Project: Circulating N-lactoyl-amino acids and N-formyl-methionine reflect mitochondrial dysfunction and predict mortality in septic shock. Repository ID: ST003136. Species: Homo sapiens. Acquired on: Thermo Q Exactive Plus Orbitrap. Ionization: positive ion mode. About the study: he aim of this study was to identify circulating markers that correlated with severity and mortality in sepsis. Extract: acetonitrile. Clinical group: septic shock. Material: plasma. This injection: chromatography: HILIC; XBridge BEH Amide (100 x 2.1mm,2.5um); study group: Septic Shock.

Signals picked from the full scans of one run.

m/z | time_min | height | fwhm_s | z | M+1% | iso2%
311.124 | 6.55 | 3.4e4 | 5 | - | - | -
117.074 | 6.55 | 3.3e4 | 12 | - | - | -
132.077 | 6.57 | 6.4e5 | 16 | - | - | -
284.870 | 6.57 | 5.9e5 | 7 | - | - | -
306.852 | 6.57 | 3.3e5 | 6 | - | - | -
205.118 | 6.57 | 3.2e5 | 19 | 1 | 11 | -
75.055 | 6.57 | 2.6e5 | 19 | - | - | -
135.096 | 6.57 | 2.3e5 | 17 | - | - | -
100.112 | 6.57 | 1.9e5 | 18 | - | - | -
426.801 | 6.57 | 1.5e5 | 6 | - | - | -
231.098 | 6.57 | 1.4e5 | 6 | - | - | -
90.055 | 6.57 | 1.2e5 | 22 | - | - | -
363.223 | 6.57 | 1.2e5 | 6 | - | - | -
398.811 | 6.57 | 1.1e5 | 6 | - | - | -
91.054 | 6.57 | 9.1e4 | 21 | - | - | -
300.844 | 6.57 | 9.0e4 | 6 | - | - | -
128.071 | 6.57 | 8.7e4 | 18 | - | - | -
448.782 | 6.57 | 7.8e4 | 6 | - | - | -
546.750 | 6.57 | 7.3e4 | 6 | - | - | -
230.115 | 6.57 | 6.2e4 | 6 | - | - | -
260.074 | 6.57 | 6.2e4 | 7 | - | - | -
478.980 | 6.57 | 6.1e4 | 7 | - | - | -
128.107 | 6.57 | 6.1e4 | 18 | - | - | -
99.067 | 6.57 | 5.8e4 | 16 | - | - | -
286.866 | 6.57 | 5.4e4 | 6 | - | - | -
420.792 | 6.57 | 5.4e4 | 6 | - | - | -
576.947 | 6.57 | 5.0e4 | 6 | - | - | -
285.119 | 6.57 | 4.6e4 | 9 | - | - | -
568.732 | 6.57 | 4.4e4 | 6 | - | - | -
172.072 | 6.57 | 4.3e4 | 16 | - | - | -
89.035 | 6.57 | 4.2e4 | 7 | - | - | -
112.051 | 6.57 | 4.1e4 | 17 | - | - | -
149.056 | 6.57 | 4.1e4 | 9 | - | - | -
139.087 | 6.57 | 4.1e4 | 16 | - | - | -
172.097 | 6.57 | 3.8e4 | 16 | - | - | -
168.096 | 6.57 | 3.8e4 | 16 | - | - | -
178.035 | 6.57 | 3.7e4 | 16 | - | - | -
182.081 | 6.57 | 3.7e4 | 16 | - | - | -
276.196 | 6.57 | 3.6e4 | 9 | - | - | -
131.118 | 6.57 | 3.5e4 | 15 | - | - | -
318.059 | 6.57 | 3.3e4 | 10 | - | - | -
115.095 | 6.57 | 3.3e4 | 12 | - | - | -
88.076 | 6.59 | 5.4e5 | 32 | 1 | 5 | -
122.081 | 6.59 | 5.1e5 | 18 | - | - | -
204.913 | 6.59 | 3.4e5 | 10 | - | - | -
180.894 | 6.59 | 2.0e5 | 9 | - | - | -
244.129 | 6.59 | 1.0e5 | 6 | - | - | -
322.825 | 6.59 | 6.8e4 | 6 | - | - | -
500.962 | 6.59 | 3.9e4 | 7 | - | - | -
178.059 | 6.61 | 7.2e5 | 4 | - | - | -
180.088 | 6.61 | 6.7e5 | 6 | - | - | -
169.058 | 6.61 | 1.8e5 | 4 | - | - | -
234.918 | 6.61 | 1.6e5 | 5 | - | - | -
133.097 | 6.61 | 3.9e4 | 11 | - | - | -
247.129 | 6.61 | 3.3e4 | 6 | - | - | -
286.140 | 6.63 | 4.1e5 | 6 | - | - | -
407.213 | 6.63 | 4.1e5 | 6 | - | - | -
317.056 | 6.63 | 3.4e5 | 18 | - | - | -
127.050 | 6.63 | 2.7e5 | 13 | - | - | -
204.110 | 6.63 | 2.3e5 | 5 | - | - | -
318.129 | 6.63 | 2.1e5 | 20 | - | - | -
88.038 | 6.63 | 1.4e5 | 17 | - | - | -
391.284 | 6.63 | 1.2e5 | 21 | - | - | -
175.090 | 6.63 | 1.1e5 | 12 | - | - | -
85.040 | 6.63 | 9.3e4 | 20 | - | - | -
119.090 | 6.63 | 8.5e4 | 17 | - | - | -
134.117 | 6.63 | 8.0e4 | 18 | - | - | -
73.076 | 6.63 | 6.8e4 | 17 | - | - | -
143.081 | 6.65 | 9.3e5 | 5 | - | - | -
86.059 | 6.65 | 3.5e5 | 6 | - | - | -
101.071 | 6.65 | 2.9e5 | 15 | - | - | -
205.082 | 6.65 | 2.8e5 | 6 | - | - | -
158.092 | 6.65 | 2.7e5 | 8 | - | - | -
145.097 | 6.65 | 2.6e5 | 7 | - | - | -
124.037 | 6.65 | 2.0e5 | 15 | - | - | -
217.082 | 6.65 | 1.7e5 | 15 | - | - | -
75.947 | 6.67 | 5.1e5 | 9 | - | - | -
78.768 | 6.67 | 3.0e5 | 14 | - | - | -
85.076 | 6.67 | 1.7e5 | 18 | - | - | -
113.071 | 6.67 | 1.5e5 | 18 | - | - | -
203.102 | 6.67 | 1.4e5 | 12 | - | - | -
135.080 | 6.67 | 9.4e4 | 13 | - | - | -
88.039 | 6.69 | 8.9e5 | 6 | - | - | -
627.127 | 6.69 | 6.3e5 | 6 | - | - | -
73.524 | 6.69 | 2.2e5 | 6 | - | - | -
176.055 | 6.69 | 1.9e5 | 10 | - | - | -
70.065 | 6.69 | 1.5e5 | 12 | - | - | -
991.119 | 6.71 | 8.3e5 | 6 | 1 | 39 | -
287.054 | 6.71 | 7.9e5 | 7 | - | - | -
166.026 | 6.71 | 7.7e5 | 6 | - | - | -
73.452 | 6.71 | 6.3e5 | 5 | - | - | -
331.547 | 6.71 | 4.8e5 | 7 | - | - | -
74.060 | 6.71 | 3.3e5 | 12 | - | - | -
101.047 | 6.71 | 2.6e5 | 6 | - | - | -
429.012 | 6.71 | 2.1e5 | 13 | - | - | -
293.460 | 6.71 | 2.0e5 | 7 | - | - | -
140.002 | 6.71 | 1.5e5 | 8 | - | - | -
72.081 | 6.71 | 1.4e5 | 76 | - | - | -
665.075 | 6.73 | 8.9e5 | 6 | - | - | -
661.583 | 6.73 | 5.6e5 | 3 | - | - | -
498.059 | 6.73 | 5.3e5 | 5 | - | - | -
175.031 | 6.73 | 4.8e5 | 6 | - | - | -
339.035 | 6.73 | 4.1e5 | 9 | - | - | -
82.759 | 6.73 | 4.1e5 | 7 | - | - | -
369.001 | 6.73 | 4.0e5 | 12 | - | - | -
77.800 | 6.73 | 3.6e5 | 6 | - | - | -
146.044 | 6.73 | 3.5e5 | 8 | - | - | -
376.064 | 6.73 | 2.6e5 | 7 | - | - | -
77.799 | 6.73 | 1.8e5 | 7 | - | - | -
73.398 | 6.73 | 1.7e5 | 6 | - | - | -
134.045 | 6.73 | 1.6e5 | 19 | - | - | -
81.045 | 6.73 | 1.2e5 | 95 | - | - | -
127.087 | 6.73 | 1.1e5 | 10 | - | - | -
72.044 | 6.73 | 9.7e4 | 20 | - | - | -
371.075 | 6.75 | 8.3e5 | 7 | - | - | -
349.054 | 6.75 | 6.9e5 | 7 | - | - | -
307.114 | 6.75 | 4.8e5 | 6 | - | - | -
507.055 | 6.75 | 4.2e5 | 7 | - | - | -
83.060 | 6.75 | 4.2e5 | 18 | - | - | -
390.082 | 6.75 | 3.1e5 | 6 | - | - | -
97.076 | 6.75 | 1.6e5 | 13 | - | - | -
181.028 | 6.75 | 1.5e5 | 6 | - | - | -
75.945 | 6.75 | 1.4e5 | 10 | - | - | -
80.049 | 6.77 | 4.7e5 | 14 | - | - | -
683.063 | 6.77 | 4.3e5 | 9 | - | - | -
349.017 | 6.77 | 3.2e5 | 25 | - | - | -
175.071 | 6.79 | 8.0e4 | 8 | - | - | -
393.057 | 6.81 | 2.8e5 | 8 | - | - | -
315.110 | 6.81 | 2.1e5 | 7 | - | - | -
315.045 | 6.81 | 1.7e5 | 6 | - | - | -
203.139 | 6.81 | 1.6e5 | 18 | - | - | -
975.154 | 6.81 | 1.5e5 | 5 | - | - | -
309.093 | 6.81 | 1.5e5 | 6 | - | - | -
73.076 | 6.81 | 1.1e5 | 41 | - | - | -
372.101 | 6.81 | 9.3e4 | 5 | - | - | -
190.084 | 6.81 | 5.5e4 | 11 | - | - | -
375.008 | 6.83 | 4.5e5 | 19 | - | - | -
118.123 | 6.83 | 3.4e5 | 76 | - | - | -
629.153 | 6.83 | 2.7e5 | 8 | - | - | -
667.099 | 6.83 | 2.4e5 | 12 | - | - | -
315.268 | 6.83 | 1.7e5 | 7 | - | - | -
337.143 | 6.83 | 1.6e5 | 15 | - | - | -
351.159 | 6.83 | 1.5e5 | 6 | - | - | -
351.013 | 6.83 | 1.2e5 | 13 | - | - | -
705.046 | 6.83 | 1.1e5 | 8 | - | - | -
171.076 | 6.83 | 1.0e5 | 18 | - | - | -
758.569 | 6.83 | 1.0e5 | 16 | - | - | -
346.020 | 6.83 | 1.0e5 | 17 | - | - | -
959.190 | 6.83 | 9.9e4 | 5 | - | - | -
85.040 | 6.83 | 9.5e4 | 454 | - | - | -
191.091 | 6.83 | 8.2e4 | 6 | - | - | -
192.032 | 6.83 | 8.2e4 | 6 | - | - | -
141.066 | 6.83 | 8.0e4 | 16 | - | - | -
198.037 | 6.83 | 6.7e4 | 10 | - | - | -
153.158 | 6.83 | 6.2e4 | 34 | - | - | -
760.582 | 6.83 | 5.2e4 | 12 | - | - | -
344.014 | 6.83 | 4.8e4 | 26 | - | - | -
370.999 | 6.83 | 4.8e4 | 13 | - | - | -
279.102 | 6.83 | 4.8e4 | 6 | - | - | -
202.082 | 6.83 | 4.5e4 | 6 | - | - | -
122.081 | 6.85 | 4.0e5 | 6 | - | - | -
128.953 | 6.85 | 3.7e5 | 4 | - | - | -
407.214 | 6.85 | 2.0e5 | 7 | - | - | -
731.730 | 6.85 | 8.0e4 | 6 | - | - | -
172.172 | 6.85 | 6.8e4 | 17 | - | - | -
146.081 | 6.85 | 6.0e4 | 49 | - | - | -
727.029 | 6.85 | 4.6e4 | 12 | - | - | -
139.050 | 6.85 | 3.8e4 | 49 | - | - | -
329.201 | 6.87 | 3.9e5 | 6 | - | - | -
473.149 | 6.87 | 3.2e5 | 6 | 1 | 16 | -
451.203 | 6.87 | 2.2e5 | 7 | 1 | 24 | -
124.087 | 6.87 | 2.0e5 | 67 | - | - | -
101.071 | 6.87 | 1.9e5 | 35 | - | - | -
451.167 | 6.87 | 1.4e5 | 6 | - | - | -
396.989 | 6.87 | 1.3e5 | 19 | - | - | -
71.060 | 6.87 | 1.1e5 | 6 | - | - | -
403.084 | 6.87 | 1.1e5 | 8 | - | - | -
689.082 | 6.87 | 9.6e4 | 12 | - | - | -
357.208 | 6.87 | 8.3e4 | 6 | - | - | -
409.104 | 6.87 | 8.1e4 | 5 | - | - | -
145.061 | 6.87 | 8.0e4 | 23 | - | - | -
148.060 | 6.87 | 7.4e4 | 33 | - | - | -
203.066 | 6.87 | 6.8e4 | 6 | - | - | -
163.116 | 6.87 | 5.7e4 | 20 | - | - | -
175.090 | 6.87 | 5.1e4 | 15 | - | - | -
318.129 | 6.87 | 5.0e4 | 16 | - | - | -
189.096 | 6.87 | 4.6e4 | 8 | - | - | -
435.029 | 6.87 | 4.1e4 | 11 | - | - | -
173.092 | 6.87 | 4.0e4 | 14 | - | - | -
192.106 | 6.87 | 3.8e4 | 16 | - | - | -
177.087 | 6.89 | 7.4e5 | 30 | - | - | -
323.181 | 6.89 | 7.1e5 | 6 | 1 | 15 | -
84.044 | 6.89 | 4.1e5 | 72 | - | - | -
157.061 | 6.89 | 2.9e5 | 51 | 1 | 8 | -
337.196 | 6.89 | 2.1e5 | 6 | - | - | -
351.188 | 6.89 | 1.5e5 | 6 | - | - | -
351.212 | 6.89 | 1.4e5 | 6 | - | - | -
353.036 | 6.89 | 1.2e5 | 22 | - | - | -
651.134 | 6.89 | 1.0e5 | 13 | 1 | 27 | -
419.177 | 6.89 | 1.0e5 | 12 | - | - | -
343.216 | 6.89 | 9.8e4 | 6 | - | - | -
171.096 | 6.89 | 9.7e4 | 37 | - | - | -
104.107 | 6.89 | 8.9e4 | 52 | - | - | -
357.233 | 6.89 | 8.3e4 | 5 | - | - | -
161.038 | 6.89 | 7.3e4 | 7 | - | - | -
673.116 | 6.89 | 6.6e4 | 14 | - | - | -
174.087 | 6.89 | 5.6e4 | 20 | - | - | -
318.059 | 6.89 | 4.5e4 | 87 | - | - | -
376.011 | 6.89 | 4.4e4 | 15 | - | - | -
273.049 | 6.89 | 4.4e4 | 12 | - | - | -
227.064 | 6.89 | 4.4e4 | 15 | - | - | -
338.150 | 6.89 | 3.3e4 | 14 | - | - | -
257.074 | 6.91 | 3.9e5 | 11 | 1 | 8 | -
211.069 | 6.91 | 1.2e5 | 11 | - | - | -
227.043 | 6.91 | 3.4e4 | 15 | - | - | -
156.083 | 6.91 | 3.3e4 | 22 | - | - | -
342.188 | 6.93 | 2.0e5 | 6 | - | - | -
450.158 | 6.93 | 8.4e4 | 6 | - | - | -
304.040 | 6.93 | 5.1e4 | 10 | - | - | -
217.130 | 6.93 | 3.6e4 | 6 | - | - | -
129.102 | 6.95 | 7.0e5 | 9 | 1 | 6 | -
338.065 | 6.95 | 9.6e4 | 26 | - | - | -
356.249 | 6.95 | 8.4e4 | 7 | - | - | -
375.018 | 6.95 | 6.6e4 | 38 | - | - | -
711.063 | 6.95 | 5.5e4 | 12 | - | - | -
336.008 | 6.95 | 4.7e4 | 11 | - | - | -
733.046 | 6.95 | 3.7e4 | 11 | - | - | -
695.098 | 6.95 | 3.4e4 | 16 | - | - | -
261.077 | 6.95 | 3.3e4 | 45 | - | - | -
331.147 | 6.97 | 7.7e5 | 10 | 1 | 13 | -
359.043 | 6.97 | 4.5e5 | 37 | 1 | 12 | -
347.121 | 6.97 | 4.1e5 | 10 | 1 | 13 | -
317.056 | 6.97 | 3.2e5 | 285 | - | - | -
353.141 | 6.97 | 2.3e5 | 10 | - | - | -
381.025 | 6.97 | 2.1e5 | 40 | 1 | 12 | -
317.132 | 6.97 | 1.8e5 | 7 | - | - | -
350.228 | 6.97 | 1.7e5 | 6 | - | - | -
527.158 | 6.97 | 1.3e5 | 7 | - | - | -
232.140 | 6.97 | 1.3e5 | 7 | - | - | -
300.167 | 6.97 | 1.2e5 | 10 | - | - | -
333.106 | 6.97 | 1.1e5 | 8 | - | - | -
137.071 | 6.97 | 8.1e4 | 80 | - | - | -
339.126 | 6.97 | 7.9e4 | 6 | - | - | -
188.176 | 6.97 | 7.4e4 | 64 | - | - | -
522.203 | 6.97 | 6.9e4 | 7 | - | - | -
543.132 | 6.97 | 6.6e4 | 5 | - | - | -
320.035 | 6.97 | 5.6e4 | 16 | - | - | -
457.010 | 6.97 | 5.4e4 | 19 | - | - | -
199.069 | 6.97 | 5.3e4 | 22 | - | - | -
176.103 | 6.97 | 4.7e4 | 32 | - | - | -
289.071 | 6.97 | 4.7e4 | 46 | - | - | -
279.056 | 6.97 | 4.0e4 | 67 | - | - | -
320.013 | 6.97 | 3.6e4 | 9 | - | - | -
262.081 | 6.97 | 3.5e4 | 17 | - | - | -
283.160 | 6.97 | 3.5e4 | 6 | - | - | -
85.028 | 6.97 | 3.5e4 | 19 | - | - | -
501.198 | 6.97 | 3.5e4 | 41 | - | - | -
211.105 | 6.97 | 3.4e4 | 8 | - | - | -
169.058 | 6.99 | 1.8e5 | 31 | - | - | -
135.096 | 6.99 | 1.7e5 | 26 | - | - | -
323.152 | 6.99 | 1.1e5 | 6 | - | - | -
185.032 | 6.99 | 8.8e4 | 23 | - | - | -
403.007 | 6.99 | 8.4e4 | 20 | - | - | -
157.074 | 6.99 | 6.8e4 | 20 | - | - | -
478.992 | 6.99 | 6.7e4 | 16 | - | - | -
239.139 | 6.99 | 6.0e4 | 8 | - | - | -
446.135 | 6.99 | 5.0e4 | 31 | - | - | -
155.043 | 6.99 | 4.8e4 | 28 | - | - | -
194.102 | 6.99 | 4.3e4 | 36 | - | - | -
412.964 | 6.99 | 4.0e4 | 34 | - | - | -
154.061 | 6.99 | 3.6e4 | 54 | - | - | -
82.052 | 6.99 | 3.5e4 | 37 | - | - | -
146.092 | 6.99 | 3.4e4 | 23 | - | - | -
332.193 | 7.01 | 7.7e4 | 6 | - | - | -
203.053 | 7.01 | 5.4e4 | 46 | - | - | -
255.047 | 7.01 | 5.0e4 | 15 | - | - | -
284.172 | 7.01 | 3.8e4 | 10 | - | - | -
108.056 | 7.01 | 3.4e4 | 233 | - | - | -
247.140 | 7.03 | 6.8e4 | 6 | - | - | -
151.048 | 7.03 | 3.8e4 | 28 | - | - | -
219.134 | 7.03 | 3.3e4 | 9 | - | - | -
291.155 | 7.05 | 4.5e5 | 11 | 1 | 12 | -
297.175 | 7.05 | 2.1e5 | 10 | - | - | -
84.081 | 7.05 | 1.1e5 | 17 | - | - | -
314.182 | 7.05 | 9.6e4 | 8 | - | - | -
430.161 | 7.05 | 7.3e4 | 64 | 1 | 26 | -
273.144 | 7.05 | 3.8e4 | 10 | - | - | -
278.987 | 7.07 | 6.5e5 | 12 | 1 | 5 | 11
375.098 | 7.07 | 6.4e4 | 64 | - | - | -
304.162 | 7.07 | 5.2e4 | 6 | - | - | -
577.086 | 7.07 | 3.8e4 | 12 | - | - | -
386.124 | 7.07 | 3.7e4 | 65 | - | - | -
324.165 | 7.07 | 3.6e4 | 5 | - | - | -
593.050 | 7.07 | 3.4e4 | 10 | - | - | -
284.995 | 7.09 | 3.6e5 | 25 | 1 | 7 | 9
300.969 | 7.09 | 6.0e4 | 22 | - | - | -
346.969 | 7.09 | 5.4e4 | 26 | - | - | -
571.069 | 7.09 | 3.5e4 | 10 | - | - | -
306.977 | 7.12 | 1.7e5 | 30 | - | - | -
322.951 | 7.12 | 4.5e4 | 25 | - | - | -
151.983 | 7.12 | 4.4e4 | 16 | - | - | -
233.150 | 7.16 | 2.8e5 | 8 | 1 | 10 | -
144.102 | 7.16 | 5.1e4 | 21 | - | - | -
204.134 | 7.18 | 5.4e5 | 10 | 1 | 9 | -
226.116 | 7.18 | 3.9e5 | 13 | 1 | 8 | -
93.065 | 7.18 | 2.9e5 | 25 | - | - | -
104.071 | 7.18 | 2.7e5 | 503 | - | - | -
166.086 | 7.18 | 2.5e5 | 20 | 1 | 11 | -
178.059 | 7.18 | 2.5e5 | 38 | - | - | -
120.066 | 7.18 | 2.5e5 | 20 | - | - | -
242.090 | 7.18 | 2.1e5 | 13 | - | - | -
109.060 | 7.18 | 2.0e5 | 18 | - | - | -
132.102 | 7.18 | 1.7e5 | 60 | - | - | -
120.081 | 7.18 | 1.5e5 | 22 | 1 | 10 | -
90.055 | 7.18 | 1.5e5 | 45 | - | - | -
133.061 | 7.18 | 1.2e5 | 18 | - | - | -
106.050 | 7.18 | 1.2e5 | 17 | - | - | -
182.081 | 7.18 | 1.1e5 | 18 | - | - | -
120.011 | 7.18 | 6.8e4 | 23 | - | - | -
281.048 | 7.18 | 6.1e4 | 38 | - | - | -
177.999 | 7.18 | 6.0e4 | 17 | - | - | -
78.046 | 7.18 | 4.6e4 | 20 | - | - | -
150.058 | 7.18 | 4.0e4 | 20 | - | - | -
297.022 | 7.18 | 3.7e4 | 34 | - | - | -
225.123 | 7.18 | 3.5e4 | 9 | - | - | -
724.722 | 7.20 | 7.2e5 | 16 | 2 | 78 | -
196.010 | 7.20 | 4.0e5 | 14 | 1 | 5 | 8
193.010 | 7.20 | 2.2e5 | 13 | - | - | -
302.135 | 7.20 | 1.2e5 | 14 | - | - | -
194.033 | 7.20 | 6.8e4 | 36 | - | - | -
119.082 | 7.20 | 6.6e4 | 32 | - | - | -
735.713 | 7.20 | 5.5e4 | 16 | 2 | 73 | -
76.039 | 7.20 | 5.1e4 | 18 | - | - | -
223.075 | 7.20 | 3.6e4 | 12 | - | - | -
141.102 | 7.20 | 3.4e4 | 20 | - | - | -
122.027 | 7.20 | 3.4e4 | 21 | - | - | -
251.160 | 7.27 | 1.0e5 | 9 | - | - | -
257.180 | 7.27 | 5.4e4 | 8 | - | - | -
239.001 | 7.29 | 4.7e4 | 35 | - | - | -
184.073 | 7.33 | 3.3e5 | 17 | 1 | 5 | -
164.921 | 7.33 | 9.0e4 | 70 | - | - | -
142.939 | 7.33 | 5.3e4 | 70 | - | - | -
122.081 | 7.36 | 8.6e5 | 69 | - | - | -
144.928 | 7.36 | 6.5e5 | 31 | - | - | -
304.162 | 7.36 | 1.5e5 | 8 | - | - | -
359.124 | 7.36 | 1.2e5 | 67 | - | - | -
186.995 | 7.36 | 5.2e4 | 64 | - | - | -
316.921 | 7.36 | 4.1e4 | 49 | - | - | -
288.087 | 7.36 | 3.4e4 | 66 | - | - | -
184.920 | 7.38 | 8.6e4 | 65 | - | - | -
274.910 | 7.38 | 7.5e4 | 54 | - | - | -
146.926 | 7.38 | 5.3e4 | 59 | - | - | -
279.155 | 7.38 | 3.6e4 | 13 | - | - | -
288.167 | 7.40 | 9.4e4 | 8 | - | - | -
160.901 | 7.40 | 7.6e4 | 68 | - | - | -
276.155 | 7.47 | 6.4e4 | 13 | - | - | -
168.946 | 7.49 | 2.1e5 | 64 | - | - | -
250.892 | 7.49 | 9.6e4 | 58 | - | - | -
689.211 | 7.51 | 4.2e4 | 7 | - | - | -
144.927 | 7.53 | 6.7e5 | 35 | - | - | -
234.918 | 7.53 | 2.1e5 | 61 | - | - | -
226.988 | 7.53 | 9.5e4 | 58 | - | - | -
226.904 | 7.53 | 6.2e4 | 50 | - | - | -
318.900 | 7.53 | 3.3e4 | 49 | - | - | -
204.148 | 7.55 | 4.2e5 | 10 | 1 | 4 | -
158.129 | 7.55 | 2.2e5 | 12 | - | - | -
172.108 | 7.55 | 1.3e5 | 10 | - | - | -
236.998 | 7.55 | 1.0e5 | 78 | - | - | -
250.949 | 7.55 | 8.2e4 | 63 | - | - | -
70.065 | 7.55 | 7.0e4 | 13 | - | - | -
78.956 | 7.55 | 6.3e4 | 74 | - | - | -
107.967 | 7.55 | 6.1e4 | 52 | - | - | -
155.129 | 7.55 | 5.7e4 | 12 | - | - | -
375.224 | 7.55 | 4.7e4 | 7 | - | - | -
188.115 | 7.55 | 4.6e4 | 7 | - | - | -
244.165 | 7.55 | 4.6e4 | 13 | - | - | -
71.060 | 7.57 | 6.4e4 | 14 | - | - | -
225.132 | 7.57 | 6.0e4 | 10 | - | - | -
203.142 | 7.60 | 1.6e5 | 9 | 1 | 11 | 10
186.912 | 7.60 | 1.4e5 | 48 | - | - | -
399.144 | 7.62 | 2.6e5 | 21 | - | - | -
242.642 | 7.66 | 3.8e4 | 9 | - | - | -
357.122 | 7.68 | 6.6e4 | 18 | - | - | -
258.980 | 7.71 | 4.8e4 | 68 | - | - | -
400.148 | 7.71 | 3.3e4 | 18 | - | - | -
202.886 | 7.82 | 4.1e4 | 48 | - | - | -
174.124 | 7.84 | 4.4e5 | 12 | - | - | -
361.020 | 7.84 | 7.7e4 | 51 | - | - | -
279.686 | 7.84 | 5.4e4 | 20 | 2 | 32 | -
284.889 | 7.84 | 3.6e4 | 42 | - | - | -
268.915 | 7.86 | 3.5e4 | 46 | - | - | -
339.038 | 7.90 | 1.2e5 | 51 | - | - | -
142.948 | 7.93 | 4.3e5 | 45 | - | - | -
164.930 | 7.93 | 4.2e5 | 46 | - | - | -
180.904 | 7.93 | 1.2e5 | 47 | - | - | -
389.973 | 7.93 | 1.0e5 | 69 | - | - | -
220.925 | 7.93 | 7.6e4 | 30 | - | - | -
242.907 | 7.93 | 5.0e4 | 35 | - | - | -
190.132 | 7.97 | 9.9e4 | 12 | - | - | -
75.055 | 7.99 | 3.9e5 | 75 | - | - | -
